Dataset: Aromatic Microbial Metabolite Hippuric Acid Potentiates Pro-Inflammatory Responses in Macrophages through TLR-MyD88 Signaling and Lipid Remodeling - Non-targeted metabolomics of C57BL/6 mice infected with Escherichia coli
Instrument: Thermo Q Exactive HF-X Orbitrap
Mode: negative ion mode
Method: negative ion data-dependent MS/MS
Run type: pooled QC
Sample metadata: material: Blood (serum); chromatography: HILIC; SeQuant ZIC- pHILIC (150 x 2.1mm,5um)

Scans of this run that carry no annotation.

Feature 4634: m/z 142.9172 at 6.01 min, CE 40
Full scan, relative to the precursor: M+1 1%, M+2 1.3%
52.7744, 22; 55.4866, 23; 80.9166, 100

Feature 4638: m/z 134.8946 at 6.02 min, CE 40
87.0449, 2; 90.9238, 2; 92.0258, 2; 99.9258, 7; 134.8947, 100

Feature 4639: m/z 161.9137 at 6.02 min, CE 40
61.9882, 2; 66.9081, 1; 80.9167, 3; 115.9208, 100; 117.0903, 1; 117.9280, 2; 144.8918, 3; 161.9134, 17

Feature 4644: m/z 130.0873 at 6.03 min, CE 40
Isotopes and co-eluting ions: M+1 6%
68.8436, 4; 76.5511, 5; 130.0874, 100

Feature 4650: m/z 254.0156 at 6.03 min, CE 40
61.9883, 100; 78.9189, 21; 80.9169, 29; 117.9589, 4; 166.0545, 15; 247.8057, 4

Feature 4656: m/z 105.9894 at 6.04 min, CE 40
59.9964, 100; 63.2519, 3; 67.1449, 3; 78.9590, 14; 87.6536, 3; 105.9893, 8

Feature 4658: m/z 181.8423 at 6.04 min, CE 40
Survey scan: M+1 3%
78.9191, 1; 80.9168, 5; 100.9259, 26; 167.0218, 1; 181.8424, 100

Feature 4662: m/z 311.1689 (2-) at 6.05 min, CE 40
63.0617, 2; 78.9189, 3; 82.9672, 2; 166.8169, 2; 170.0056, 2; 183.0122, 27; 184.0202, 7; 311.1692, 100; 575.5273, 3; 591.0052, 2

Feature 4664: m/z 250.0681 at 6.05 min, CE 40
61.9882, 100; 134.8257, 8; 145.0614, 12; 166.0544, 20; 178.0511, 36; 187.0724, 30; 234.1125, 12

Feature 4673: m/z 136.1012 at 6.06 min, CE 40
80.9650, 18; 90.0360, 14; 109.9423, 100; 124.8344, 12; 129.9943, 14; 136.1014, 39

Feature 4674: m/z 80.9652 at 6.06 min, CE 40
80.9169, 100

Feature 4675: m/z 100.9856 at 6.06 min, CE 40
56.9958, 100; 69.0619, 65; 73.0294, 83

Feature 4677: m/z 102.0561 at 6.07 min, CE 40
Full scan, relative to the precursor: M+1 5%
50.7799, 15; 56.6605, 14; 73.0294, 68; 78.4076, 14; 83.7056, 13; 86.5931, 15; 102.0561, 100

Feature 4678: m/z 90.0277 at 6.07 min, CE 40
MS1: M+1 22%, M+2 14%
62.6730, 8; 75.4966, 7; 82.5648, 8; 90.0276, 100

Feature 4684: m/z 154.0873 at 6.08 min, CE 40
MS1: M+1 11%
66.0096, 7; 85.0044, 59; 88.0004, 5; 102.0307, 3; 127.0261, 100; 127.0770, 4; 154.0874, 53

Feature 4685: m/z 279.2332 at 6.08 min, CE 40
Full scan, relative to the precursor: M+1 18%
61.9882, 11; 96.9601, 14; 279.2332, 100

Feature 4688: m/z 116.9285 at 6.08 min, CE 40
53.4831, 2; 64.3504, 3; 69.3296, 3; 100.9259, 100

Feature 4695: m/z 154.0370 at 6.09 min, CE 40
66.0096, 7; 66.0348, 3; 70.8918, 3; 85.0044, 62; 87.9999, 4; 102.0307, 8; 117.9778, 3; 127.0262, 100; 154.0369, 23

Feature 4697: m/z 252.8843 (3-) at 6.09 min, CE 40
61.9881, 3; 69.1514, 2; 78.0866, 1; 78.9189, 100; 87.6135, 2; 124.5862, 1; 128.5160, 2; 168.7534, 2; 218.0916, 2; 236.1147, 2; 251.3680, 2; 278.1945, 2

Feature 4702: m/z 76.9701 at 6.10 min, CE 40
59.9672, 3; 59.9850, 1; 76.9700, 100

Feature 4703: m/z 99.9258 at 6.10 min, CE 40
58.0296, 9; 64.9715, 4; 99.9258, 100

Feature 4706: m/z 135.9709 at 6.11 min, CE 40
80.9651, 14; 109.9421, 100; 135.9712, 78

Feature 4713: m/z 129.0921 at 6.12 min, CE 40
78.9164, 22; 86.9713, 16; 97.3341, 18; 105.2434, 19; 129.0922, 100

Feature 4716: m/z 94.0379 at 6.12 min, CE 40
66.0349, 3; 66.0430, 5; 76.9700, 20; 92.0351, 2; 94.0379, 100

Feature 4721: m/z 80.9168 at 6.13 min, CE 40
80.9168, 100

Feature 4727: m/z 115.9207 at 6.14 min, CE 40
75.6839, 3; 82.6961, 3; 99.9257, 32; 115.9207, 100

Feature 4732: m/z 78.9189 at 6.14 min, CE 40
78.9189, 100; 78.9588, 1

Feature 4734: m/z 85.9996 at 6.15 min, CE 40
64.6479, 3; 85.9996, 100

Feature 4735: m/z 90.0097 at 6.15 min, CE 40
83.0761, 1; 90.0098, 100

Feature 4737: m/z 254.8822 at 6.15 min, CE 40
61.9881, 2; 78.9188, 4; 80.9169, 100

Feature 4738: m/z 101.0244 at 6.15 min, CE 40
73.0291, 100; 101.0244, 91

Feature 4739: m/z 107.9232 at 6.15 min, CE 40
62.9338, 5; 66.0239, 6; 99.9259, 100

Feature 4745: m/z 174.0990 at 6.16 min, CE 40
75.0129, 33; 78.9591, 11; 155.9470, 84; 156.0755, 100; 156.9455, 38; 158.1903, 5; 174.0990, 79

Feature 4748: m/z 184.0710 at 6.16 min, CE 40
62.9994, 21; 80.9167, 100; 120.0280, 21; 140.0713, 62

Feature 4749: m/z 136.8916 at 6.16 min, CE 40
99.3011, 9; 136.8918, 100

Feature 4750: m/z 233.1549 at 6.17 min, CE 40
78.9187, 5; 79.9575, 2; 80.9166, 5; 97.0656, 2; 151.0262, 6; 177.9996, 2; 214.9138, 5; 233.1551, 100

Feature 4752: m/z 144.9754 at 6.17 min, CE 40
53.7422, 76; 77.2893, 91; 93.1065, 78; 93.8715, 100

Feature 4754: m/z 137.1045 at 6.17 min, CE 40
54.6490, 5; 61.0432, 6; 125.7287, 5; 137.1044, 100

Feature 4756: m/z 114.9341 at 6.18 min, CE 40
91.0519, 2; 97.9314, 31; 114.9341, 100

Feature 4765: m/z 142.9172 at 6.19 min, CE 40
58.1538, 33; 73.2994, 40; 74.6983, 34; 75.0563, 36; 75.1295, 36; 77.3331, 37; 80.9169, 100; 94.5685, 38; 112.5230, 36

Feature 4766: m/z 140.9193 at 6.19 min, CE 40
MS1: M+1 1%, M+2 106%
55.2109, 19; 72.9453, 22; 78.9189, 100; 89.4440, 22

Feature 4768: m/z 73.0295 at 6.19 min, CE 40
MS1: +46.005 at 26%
72.5973, 2; 72.9930, 3; 73.0295, 100

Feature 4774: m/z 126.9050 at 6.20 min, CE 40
52.2483, 3; 65.5864, 2; 98.2720, 3; 100.4715, 2; 123.9914, 3; 126.9050, 100

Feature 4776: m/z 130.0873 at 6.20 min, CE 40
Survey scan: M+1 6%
50.3738, 4; 67.6989, 5; 101.2063, 4; 130.0874, 100

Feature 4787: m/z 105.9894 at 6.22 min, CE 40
54.3648, 3; 59.9964, 100; 70.3268, 3; 72.4234, 4; 78.9589, 11; 91.1364, 4; 96.7219, 3; 105.9891, 8

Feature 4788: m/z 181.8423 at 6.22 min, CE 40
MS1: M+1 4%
80.9168, 4; 99.9257, 1; 100.9259, 25; 167.0228, 1; 181.8424, 100

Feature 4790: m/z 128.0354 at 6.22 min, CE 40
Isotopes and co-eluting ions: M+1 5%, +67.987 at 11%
110.9285, 8; 128.0352, 100

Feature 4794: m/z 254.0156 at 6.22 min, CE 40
61.9883, 100; 78.9189, 29; 78.9593, 3; 80.9169, 34; 166.0544, 7; 166.8792, 3

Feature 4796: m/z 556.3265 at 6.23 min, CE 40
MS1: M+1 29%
125.3665, 93; 162.7602, 84; 172.9252, 98; 222.7021, 81; 468.2006, 100

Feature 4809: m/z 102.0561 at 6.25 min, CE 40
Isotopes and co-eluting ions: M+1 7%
56.4832, 12; 60.8167, 11; 73.0295, 50; 73.5628, 14; 102.0562, 100

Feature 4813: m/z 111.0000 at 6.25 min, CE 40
65.9985, 52; 83.0139, 13; 111.0001, 100
